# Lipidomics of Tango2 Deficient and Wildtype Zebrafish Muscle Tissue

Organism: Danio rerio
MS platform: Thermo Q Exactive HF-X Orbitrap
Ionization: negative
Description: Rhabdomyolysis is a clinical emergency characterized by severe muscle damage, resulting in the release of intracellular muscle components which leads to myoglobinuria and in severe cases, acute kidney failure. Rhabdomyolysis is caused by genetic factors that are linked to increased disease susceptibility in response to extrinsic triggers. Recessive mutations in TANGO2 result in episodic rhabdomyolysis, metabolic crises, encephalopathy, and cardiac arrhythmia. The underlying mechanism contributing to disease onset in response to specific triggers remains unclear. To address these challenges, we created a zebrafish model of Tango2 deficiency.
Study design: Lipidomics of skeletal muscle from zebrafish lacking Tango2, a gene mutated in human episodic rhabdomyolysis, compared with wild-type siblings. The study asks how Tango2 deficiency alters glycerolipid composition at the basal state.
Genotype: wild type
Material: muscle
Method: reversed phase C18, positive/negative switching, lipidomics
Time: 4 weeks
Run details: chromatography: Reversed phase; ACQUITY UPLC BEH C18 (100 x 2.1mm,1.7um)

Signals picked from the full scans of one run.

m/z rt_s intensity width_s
532.3421 211 4.4e5 12
605.1585 211 3.8e5 20
353.3063 211 2.9e5 31
987.6415 211 2.6e5 5
572.3855 212 9.5e5 21
495.3299 212 7.1e5 29
269.2489 212 5.6e5 44
979.5815 212 4.6e5 12
575.3104 212 2.6e5 21
332.9976 212 2.2e5 8
554.3480 213 2.6e6 37
862.6141 213 1.1e6 15
863.5003 213 5.7e5 15
454.1144 213 5.3e5 17
851.1069 213 3.5e5 90
578.2190 213 3.1e5 12
405.0155 213 2.2e5 20
549.3093 213 1.9e5 15
452.1198 215 7.7e5 9
603.1606 215 5.4e5 27
895.1361 215 3.1e5 5
432.1231 215 2.0e5 9
612.2020 216 3.7e5 16
560.0427 216 3.3e5 172
1007.2630 216 2.8e5 47
299.2594 216 1.8e5 25
349.2756 217 1.6e6 20
522.1938 217 3.5e5 20
611.2081 217 2.3e5 18
512.1647 219 5.4e5 16
395.2480 219 3.0e5 18
538.1128 220 1.3e6 11
429.1065 220 1.2e6 12
506.1298 220 7.2e5 7
553.3273 220 6.0e5 16
542.1077 220 3.8e5 8
585.2647 220 2.4e5 19
420.9907 220 2.2e5 11
296.9972 220 1.7e5 36
610.2045 221 7.7e5 19
986.6240 221 5.2e5 16
993.6714 221 4.2e5 8
537.3537 221 3.7e5 10
543.2984 221 3.6e5 8
626.2676 221 3.3e5 18
425.2573 221 2.1e5 8
381.0157 221 2.0e5 24
484.3326 223 2.3e6 21
584.2565 223 3.2e5 11
383.3175 223 2.1e5 15
527.3237 223 2.0e5 18
385.0096 224 2.4e5 27
460.1558 224 2.0e5 14
664.4222 224 2.0e5 13
437.1934 224 1.9e5 11
564.1295 226 3.4e5 10
524.0684 226 3.3e5 7
501.0161 226 2.7e5 46
923.1640 226 2.0e5 6
466.0536 227 1.0e6 18
401.1430 227 4.6e5 17
566.1259 227 3.5e5 5
522.0710 227 3.0e5 6
494.3265 229 2.3e6 32
530.1488 229 7.8e5 10
472.0887 229 7.0e5 11
474.0857 229 4.7e5 8
216.9891 229 2.7e5 69
440.9973 229 2.4e5 34
460.0648 229 2.4e5 14
387.1942 229 2.3e5 17
919.1688 229 2.2e5 8
427.0906 229 2.1e5 10
489.2786 230 4.1e5 7
1075.0785 230 2.8e5 33
283.1107 230 2.6e5 6
861.6141 230 2.5e5 14
1466.9787 230 1.8e5 14
266.9867 231 2.4e5 27
344.9967 231 2.1e5 11
435.0079 231 1.7e5 11
514.1126 233 2.2e6 11
405.1065 233 2.2e6 10
482.1299 233 7.2e5 11
518.1064 233 5.7e5 11
488.1652 233 5.5e5 11
498.1937 233 4.4e5 10
440.1196 233 3.8e5 17
467.3753 233 2.8e5 35
580.3629 233 2.5e5 11
398.1144 233 2.3e5 14
476.1400 234 5.4e5 13
294.1828 234 3.5e5 19
599.0515 236 1.9e5 19
500.0685 237 5.8e5 16
504.3108 237 5.5e5 24
839.0911 237 2.7e5 27
332.1133 237 2.1e5 24
339.2909 237 2.1e5 13
375.1491 237 1.7e5 9
466.3311 239 1.0e6 19
396.1174 239 5.9e5 13
526.3528 239 5.0e5 17
326.1881 239 2.3e5 17
332.9973 239 1.8e5 19
448.0887 240 1.6e6 16
462.1406 240 7.3e5 12
423.1084 240 6.5e5 16
266.1515 240 6.4e5 20
468.1464 240 5.3e5 14
566.1260 240 5.0e5 17
405.0889 240 4.7e5 12
417.1098 240 4.7e5 14
420.1091 240 4.4e5 14
464.1370 240 4.2e5 13
219.8918 240 4.2e5 9
455.0995 240 4.0e5 16
421.1081 240 3.9e5 12
690.3377 240 3.4e5 12
422.1096 240 3.3e5 16
425.1107 240 3.1e5 12
413.1932 240 3.0e5 17
746.6159 240 2.9e5 13
464.1526 240 2.8e5 14
539.0321 240 2.6e5 14
458.1176 240 2.5e5 14
218.9190 240 2.5e5 16
439.3806 240 2.1e5 9
248.9961 240 2.1e5 22
340.2036 240 1.9e5 13
254.9867 240 1.9e5 15
277.2179 241 2.7e6 19
466.2950 241 2.3e6 19
528.1518 241 1.6e6 19
680.3095 241 1.0e6 9
436.0641 241 7.9e5 16
403.0907 241 7.1e5 13
390.2692 241 6.6e5 10
455.1221 241 3.9e5 29
441.2534 241 3.7e5 15
700.3670 241 3.6e5 10
365.2370 241 3.4e5 9
683.3080 241 3.2e5 13
419.1083 241 3.0e5 12
297.1534 241 2.7e5 17
264.9909 241 2.0e5 21
694.4324 241 1.7e5 16
498.0715 243 7.7e5 16
223.0283 243 3.9e5 64
221.8888 243 3.5e5 33
862.5298 243 3.1e5 39
436.2845 244 1.5e6 18
530.1486 244 1.1e6 19
301.6752 244 4.7e5 12
599.3246 244 3.7e5 25
906.1910 244 2.4e5 15
218.9025 244 2.3e5 15
432.1246 244 2.3e5 15
813.0732 247 3.2e5 107
250.9944 247 1.8e5 15
460.1561 249 2.3e5 9
462.3003 250 7.4e5 21
415.0184 250 2.4e5 60
323.0128 250 2.1e5 30
506.1487 252 7.0e5 19
466.1354 252 6.6e5 12
564.1291 252 5.9e5 17
529.1549 252 5.0e5 19
438.2998 252 4.4e5 19
531.1519 252 4.0e5 37
468.1321 252 3.7e5 19
453.1069 252 3.2e5 13
437.3646 252 2.8e5 55
542.1255 252 2.4e5 13
809.1003 252 2.1e5 15
532.1460 252 2.1e5 15
1566.9725 253 3.1e5 36
434.0265 253 2.6e5 59
428.1636 253 2.4e5 10
504.1516 255 1.2e6 21
500.1016 255 7.2e5 18
540.1285 255 3.4e5 18
921.1733 255 2.9e5 18
494.0669 255 2.9e5 13
861.0562 255 2.7e5 82
511.3053 255 2.5e5 19
433.1183 255 2.3e5 8
486.0802 256 5.4e5 16
548.0877 256 4.9e5 16
861.6090 256 2.6e5 12
271.2282 256 2.2e5 8
332.9973 258 2.1e5 47
492.0694 259 2.5e6 16
498.1043 259 1.1e6 16
283.2435 259 5.2e5 12
512.1567 259 3.6e5 12
780.3406 259 3.6e5 10
463.2096 259 2.7e5 12
989.3932 259 2.7e5 13
471.0249 259 2.6e5 74
426.0597 259 2.4e5 12
428.0567 259 2.2e5 19
245.0796 259 1.9e5 46
862.5879 261 7.5e5 10
427.1587 261 4.6e5 16
481.2031 261 4.0e5 18
550.0847 261 3.4e5 16
492.3109 261 2.9e5 29
906.1911 261 2.8e5 36
283.0006 262 3.4e5 26
837.0933 263 3.5e5 102
373.0101 263 2.2e5 18
469.0114 263 1.8e5 10
218.9146 265 6.2e5 20
223.8394 265 2.9e5 60
388.0441 266 3.9e5 10
390.0412 266 3.3e5 13
216.9893 266 2.2e5 9
715.6147 266 1.6e5 9
921.1724 268 3.1e5 89
895.1363 268 2.7e5 46
263.8897 268 2.2e5 9
332.1133 268 2.2e5 14
249.9782 268 1.8e5 21
381.3384 269 1.2e6 23
301.6752 269 4.4e5 9
880.1468 269 4.2e5 17
403.1594 269 3.3e5 20
882.1436 269 3.0e5 10
218.9031 269 2.7e5 14
863.6052 271 3.8e5 20
451.3036 271 2.0e5 8
474.1043 272 5.2e5 18
440.9970 272 3.1e5 40
217.8657 272 2.4e5 23
242.1762 272 2.4e5 16
264.9905 272 2.1e5 34
228.9895 272 1.6e5 13
416.0570 273 1.4e6 17
458.1297 273 5.7e5 21
476.1013 273 2.5e5 15
491.0497 273 1.7e5 8
862.5976 275 9.5e5 7
450.2999 275 5.1e5 28
1365.9821 275 3.2e5 70
460.1551 275 2.4e5 28
1566.9708 275 2.4e5 13
474.0708 276 2.0e5 14
464.1643 278 5.4e5 17
353.1430 278 4.0e5 18
387.0249 278 3.6e5 28
253.2175 278 3.0e5 17
339.0072 278 1.8e5 18
414.0599 279 1.4e6 17
468.0693 279 1.2e6 21
457.1359 279 7.4e5 21
473.3065 279 3.6e5 15
462.0803 279 3.1e5 10
532.1646 279 2.4e5 13
526.0847 279 2.2e5 11
262.9950 279 1.6e5 10
530.1672 281 3.3e5 16
323.0127 281 2.6e5 16
493.0918 281 2.3e5 13
501.0162 282 3.0e5 31
209.8337 282 2.2e5 14
332.1133 282 1.9e5 14
863.5228 283 1.1e6 13
411.3487 283 5.2e5 27
474.1932 283 4.5e5 17
461.0034 283 4.0e5 219
283.0005 283 1.8e5 8
329.2489 285 4.9e5 17
1314.8841 285 4.0e5 10
796.0859 285 2.6e5 21
381.1067 286 2.2e6 22
492.1096 286 1.9e6 28
490.1126 286 1.5e6 18
859.5058 286 5.4e5 8
452.1398 286 4.7e5 18
849.4763 286 4.0e5 7
548.2989 286 3.7e5 14
297.1532 286 2.8e5 35
494.0871 286 2.4e5 15
490.0915 288 9.6e5 17
534.3581 288 7.8e5 22
594.3794 288 7.3e5 25
201.8020 288 7.3e5 25
735.5848 288 6.4e5 37
451.3801 288 5.6e5 17
297.2436 288 2.6e5 55
539.0330 288 2.4e5 14
300.9913 288 2.2e5 13
219.8917 289 3.4e5 31
715.6152 289 3.1e5 15
223.8392 289 2.0e5 6
861.6100 290 2.7e5 14
221.8888 290 2.4e5 25
324.9907 290 2.2e5 11
415.0172 290 2.1e5 27
550.1754 292 6.2e5 17
490.1794 292 6.0e5 15
725.6443 292 3.7e5 24
441.2534 292 3.1e5 35
365.0035 292 1.8e5 21
516.1281 293 3.0e6 20
484.1449 293 9.7e5 17
478.1558 293 6.3e5 17
218.9034 293 6.0e5 30
395.3536 293 4.5e5 18
367.0183 293 4.0e5 77
485.1998 293 3.8e5 16
411.1160 293 3.3e5 24
538.2698 293 2.5e5 7
394.9955 293 1.8e5 17
461.1173 294 2.9e6 17
520.1223 294 8.2e5 18
218.9799 294 5.8e5 6
496.1037 294 2.9e5 31
395.0124 294 2.0e5 13
862.6075 296 1.1e6 11
500.2091 296 5.8e5 22
371.0665 296 5.2e5 10
769.5302 296 4.8e5 8
502.0842 296 3.5e5 13
737.5844 296 2.8e5 29
405.1265 296 2.4e5 13
385.0099 296 2.2e5 13
248.9960 296 2.0e5 31
841.5327 297 2.3e6 10
444.0692 297 1.9e6 17
279.2336 297 1.4e6 15
379.1593 297 1.3e6 15
283.2649 297 1.2e6 25
438.0801 297 4.8e5 15
450.1042 297 4.8e5 17
762.6025 297 3.8e5 61
493.1127 297 3.2e5 7
474.2871 297 3.0e5 44
507.3302 297 2.9e5 15
466.1671 297 1.9e5 11
353.0035 297 1.8e5 34
495.1100 297 1.8e5 11
619.2985 299 4.6e5 20
500.0871 299 4.3e5 15
452.1008 299 3.4e5 14
906.1895 299 2.6e5 14
313.2390 299 2.1e5 13
478.2970 299 1.9e5 14
548.1780 300 8.9e5 17
745.6118 300 7.4e5 34
584.1553 300 3.2e5 14
586.1523 300 2.6e5 15
266.9866 300 2.5e5 83
420.9908 300 1.7e5 6
651.3241 301 8.1e5 20
795.5479 301 7.2e5 10
491.1889 301 5.3e5 18
839.0880 301 3.8e5 13
412.1708 301 2.2e5 11
523.1722 303 2.5e6 17
506.3264 303 1.0e6 22
527.1663 303 8.0e5 17
418.1597 303 4.6e5 13
486.1887 303 3.2e5 16
862.6266 306 8.3e5 14
301.6733 307 3.3e5 11
837.0925 307 3.0e5 75
425.3644 307 2.8e5 18
741.4995 312 4.6e5 14
402.0593 312 3.1e5 14
796.0853 312 3.0e5 14
242.1761 312 2.8e5 31
494.0868 312 2.0e5 10
460.1550 312 1.7e5 9
492.0881 313 5.0e5 12
910.1443 313 4.0e5 90
365.0028 313 2.7e5 20
490.0912 314 6.4e5 10
329.2486 314 4.7e5 16
404.0561 314 3.6e5 22
301.6732 314 3.5e5 13
245.0793 314 1.7e5 7
817.5318 316 2.4e6 7
862.5881 316 7.7e5 15
518.1042 316 7.6e5 7
468.1509 316 7.1e5 26
516.1064 316 5.9e5 10
355.2641 316 4.1e5 15
470.0845 317 7.1e5 15
411.0060 317 3.4e5 86
420.9906 317 2.4e5 41
228.9892 317 1.8e5 13
767.5161 319 2.4e6 13
466.0911 319 2.1e6 15
305.2489 319 3.0e5 16
321.8140 319 2.4e5 13
395.0110 319 1.9e5 19
332.9969 319 1.8e5 17
351.0071 319 1.6e5 10
